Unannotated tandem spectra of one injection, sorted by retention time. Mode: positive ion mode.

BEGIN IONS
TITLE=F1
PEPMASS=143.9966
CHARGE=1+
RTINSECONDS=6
83.930 2
84.960 100
97.008 10
102.948 5
102.970 14
120.023 29
120.981 3
121.966 6
122.019 34
END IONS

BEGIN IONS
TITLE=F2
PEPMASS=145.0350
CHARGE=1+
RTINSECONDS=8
84.960 31
97.007 8
102.970 6
121.966 11
122.019 100
END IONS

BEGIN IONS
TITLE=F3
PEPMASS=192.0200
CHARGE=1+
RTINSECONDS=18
62.982 76
110.071 2
133.064 3
146.019 3
147.003 13
162.013 3
173.030 6
174.013 71
174.998 44
192.024 100
END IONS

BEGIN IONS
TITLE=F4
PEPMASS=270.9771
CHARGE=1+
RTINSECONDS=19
70.065 5
84.081 4
110.071 9
134.019 12
135.003 100
156.077 5
214.006 48
END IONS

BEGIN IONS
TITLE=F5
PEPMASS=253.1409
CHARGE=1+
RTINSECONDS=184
105.119 5
206.154 21
234.150 20
253.140 100
END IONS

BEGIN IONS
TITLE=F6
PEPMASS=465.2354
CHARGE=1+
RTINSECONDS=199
54.906 6
70.065 12
86.096 9
395.313 8
465.234 100
END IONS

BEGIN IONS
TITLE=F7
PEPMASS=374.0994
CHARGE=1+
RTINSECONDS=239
64.978 9
159.857 3
161.132 4
333.071 38
351.083 100
352.086 5
354.989 3
355.262 5
369.094 5
END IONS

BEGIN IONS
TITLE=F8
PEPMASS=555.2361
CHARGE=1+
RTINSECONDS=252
62.982 24
87.977 9
102.974 9
105.003 100
127.969 29
187.017 23
286.099 38
289.112 13
311.094 76
329.105 13
END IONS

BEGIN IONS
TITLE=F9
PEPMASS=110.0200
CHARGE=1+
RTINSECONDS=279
67.054 11
72.937 2
77.999 12
81.070 3
86.006 3
87.004 100
88.004 2
96.009 9
END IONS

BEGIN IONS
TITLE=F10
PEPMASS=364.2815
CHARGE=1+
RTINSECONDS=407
78.881 2
86.992 3
223.999 3
364.282 100
END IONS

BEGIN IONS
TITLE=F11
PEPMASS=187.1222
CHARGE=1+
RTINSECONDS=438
65.036 2
88.021 20
122.964 13
187.122 100
END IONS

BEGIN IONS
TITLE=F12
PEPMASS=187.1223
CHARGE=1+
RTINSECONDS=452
85.112 2
88.021 14
122.964 10
187.122 100
END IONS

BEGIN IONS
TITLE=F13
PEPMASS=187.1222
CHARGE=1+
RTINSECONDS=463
88.022 12
122.964 12
187.122 100
END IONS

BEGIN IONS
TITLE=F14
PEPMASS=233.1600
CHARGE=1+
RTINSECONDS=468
69.052 55
120.112 56
154.168 51
168.946 65
174.128 100
END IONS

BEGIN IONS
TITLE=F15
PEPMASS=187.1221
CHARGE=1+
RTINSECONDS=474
83.085 3
88.021 17
102.037 2
122.964 4
187.123 100
END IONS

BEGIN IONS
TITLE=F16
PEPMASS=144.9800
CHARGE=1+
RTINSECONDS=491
62.929 20
103.955 14
120.965 2
121.966 100
144.982 5
END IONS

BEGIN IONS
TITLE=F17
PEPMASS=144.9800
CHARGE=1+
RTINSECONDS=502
62.929 19
103.955 16
120.964 3
121.966 100
144.982 4
END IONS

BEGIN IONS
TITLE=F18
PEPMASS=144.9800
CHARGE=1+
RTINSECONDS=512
62.929 19
103.955 12
120.964 2
121.966 100
144.982 4
END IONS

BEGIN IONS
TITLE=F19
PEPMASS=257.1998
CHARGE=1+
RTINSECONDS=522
71.976 6
87.977 10
100.953 5
106.917 6
143.155 6
173.987 8
257.201 100
END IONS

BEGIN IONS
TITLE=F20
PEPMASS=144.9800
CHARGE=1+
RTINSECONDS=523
62.929 21
103.955 16
121.966 100
144.982 5
END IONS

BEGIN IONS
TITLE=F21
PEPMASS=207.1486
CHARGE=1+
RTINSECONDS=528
80.948 2
115.964 100
116.972 5
133.974 24
148.112 12
165.114 2
165.991 6
184.001 9
190.160 2
207.149 35
END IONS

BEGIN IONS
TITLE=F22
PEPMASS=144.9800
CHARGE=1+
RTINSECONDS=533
62.929 21
103.955 14
120.965 3
121.966 100
144.982 4
END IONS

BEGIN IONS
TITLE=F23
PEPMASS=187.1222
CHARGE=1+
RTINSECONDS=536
64.926 1
72.015 1
83.085 1
88.021 4
94.103 1
122.964 7
145.979 1
187.122 100
END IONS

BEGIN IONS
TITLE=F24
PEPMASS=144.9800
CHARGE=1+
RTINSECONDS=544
62.929 18
103.955 12
120.964 3
121.966 100
144.982 4
END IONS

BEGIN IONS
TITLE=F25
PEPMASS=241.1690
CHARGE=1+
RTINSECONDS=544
64.934 3
241.169 100
END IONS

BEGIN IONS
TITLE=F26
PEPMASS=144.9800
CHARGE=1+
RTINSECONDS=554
62.929 19
103.955 16
120.965 3
121.966 100
144.982 4
END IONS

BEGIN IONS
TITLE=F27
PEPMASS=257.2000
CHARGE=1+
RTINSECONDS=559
59.992 7
109.969 8
207.058 8
257.201 100
END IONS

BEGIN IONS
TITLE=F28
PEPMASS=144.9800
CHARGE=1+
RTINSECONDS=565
62.929 18
103.955 11
120.965 3
121.966 100
144.982 4
END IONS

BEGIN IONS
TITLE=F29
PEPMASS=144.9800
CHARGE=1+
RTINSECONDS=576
62.929 19
103.955 17
120.965 5
121.966 100
144.982 5
END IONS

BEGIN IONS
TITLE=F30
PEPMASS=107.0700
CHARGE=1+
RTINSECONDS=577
66.034 13
75.107 11
97.121 11
107.073 100
END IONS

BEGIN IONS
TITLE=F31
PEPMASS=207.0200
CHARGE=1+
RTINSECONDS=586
115.964 100
116.972 5
133.974 30
156.991 4
165.991 6
184.001 11
END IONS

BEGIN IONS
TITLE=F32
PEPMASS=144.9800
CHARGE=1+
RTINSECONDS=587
62.929 18
103.955 14
120.965 3
121.966 100
144.982 4
END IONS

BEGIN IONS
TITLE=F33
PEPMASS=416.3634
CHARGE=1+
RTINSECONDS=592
64.064 6
136.903 7
150.068 24
151.075 100
191.107 34
317.758 7
335.301 6
416.360 49
END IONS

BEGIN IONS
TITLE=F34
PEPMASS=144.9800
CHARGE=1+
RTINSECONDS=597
62.929 20
103.955 12
121.966 100
144.982 3
END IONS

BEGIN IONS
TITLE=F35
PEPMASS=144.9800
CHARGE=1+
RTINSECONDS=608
62.929 22
103.955 18
121.966 100
144.982 4
END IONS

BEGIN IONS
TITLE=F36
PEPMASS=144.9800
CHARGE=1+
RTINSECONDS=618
62.929 20
103.955 19
121.966 100
144.982 5
END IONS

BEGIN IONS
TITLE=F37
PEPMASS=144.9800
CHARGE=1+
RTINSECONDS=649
62.929 18
103.955 15
121.966 100
144.982 5
END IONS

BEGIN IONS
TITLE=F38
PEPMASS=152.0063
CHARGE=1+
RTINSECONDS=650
88.004 100
97.009 75
114.969 16
END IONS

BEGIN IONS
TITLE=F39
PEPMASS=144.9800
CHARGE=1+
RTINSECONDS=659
62.929 15
103.955 15
121.966 100
144.982 3
END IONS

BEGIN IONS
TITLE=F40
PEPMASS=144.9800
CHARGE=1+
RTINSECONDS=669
62.929 21
103.955 16
121.966 100
144.982 7
END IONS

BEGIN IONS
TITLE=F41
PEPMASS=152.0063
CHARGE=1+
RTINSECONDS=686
68.050 15
68.900 10
88.004 100
97.009 24
99.922 10
100.014 22
113.062 11
115.964 19
END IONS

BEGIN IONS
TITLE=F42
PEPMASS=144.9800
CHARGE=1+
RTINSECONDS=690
62.929 17
103.955 10
120.965 2
121.966 100
END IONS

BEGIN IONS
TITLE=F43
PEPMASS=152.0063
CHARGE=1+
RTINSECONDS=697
54.031 6
88.004 100
89.002 10
90.901 6
97.009 38
100.014 9
111.020 15
112.018 7
115.964 34
133.975 12
END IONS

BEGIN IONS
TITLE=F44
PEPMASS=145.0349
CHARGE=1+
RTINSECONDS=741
62.929 3
78.997 3
84.960 12
97.007 9
104.008 4
121.966 19
122.019 100
126.955 2
END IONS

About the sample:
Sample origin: Rattus norvegicus
Mass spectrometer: Q Exactive
Run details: material: cecum; extract: 50% MeOH; method: C18 reverse phase, positive mode, Q Exactive; setting: site NY
Dataset: CMI - SEED - Cecum Metabolomics
Accession: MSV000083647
